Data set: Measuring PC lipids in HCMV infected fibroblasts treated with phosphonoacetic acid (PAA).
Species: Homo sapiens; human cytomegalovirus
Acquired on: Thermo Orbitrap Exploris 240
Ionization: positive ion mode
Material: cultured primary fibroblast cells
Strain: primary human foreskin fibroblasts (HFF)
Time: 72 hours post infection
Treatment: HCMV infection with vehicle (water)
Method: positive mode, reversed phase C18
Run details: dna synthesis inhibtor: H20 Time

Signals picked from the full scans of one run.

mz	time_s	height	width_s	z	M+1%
492.884	543	9.4e4	24	-	-
444.405	543	8.5e4	21	-	-
808.584	543	8.4e4	10	-	-
851.671	543	7.4e4	5	-	-
737.749	544	7.8e5	5	1	42
723.733	544	4.2e5	8	1	63
941.849	544	4.0e5	5	1	58
709.718	544	3.9e5	5	1	35
829.715	544	3.6e5	13	1	47
672.627	544	3.0e5	4	-	-
822.717	544	2.9e5	4	1	62
913.817	544	2.0e5	5	-	-
928.837	544	1.2e5	4	-	-
607.566	544	1.1e5	6	-	-
425.446	544	9.2e4	14	-	-
312.326	544	8.1e4	18	-	-
598.577	544	6.8e4	9	-	-
618.618	545	8.3e5	5	1	52
658.610	545	4.1e5	5	1	55
878.686	545	3.1e5	5	-	-
899.802	545	2.7e5	5	1	63
695.702	545	1.5e5	4	-	-
646.577	545	9.9e4	11	-	-
828.683	546	4.1e5	15	1	49
852.683	546	3.4e5	23	1	60
394.347	546	7.9e4	16	-	-
644.634	547	4.2e5	6	1	47
546.415	547	1.2e5	20	-	-
352.898	547	9.4e4	21	-	-
631.565	547	8.5e4	8	-	-
687.533	547	8.1e4	5	-	-
278.245	547	6.8e4	12	-	-
666.603	548	4.6e5	9	1	48
763.765	548	3.2e5	6	1	53
812.653	548	2.6e5	7	1	65
722.666	548	1.8e5	8	-	-
736.681	548	1.4e5	8	1	52
850.610	548	9.0e4	13	1	60
686.439	548	8.1e4	6	-	-
888.726	548	7.4e4	4	-	-
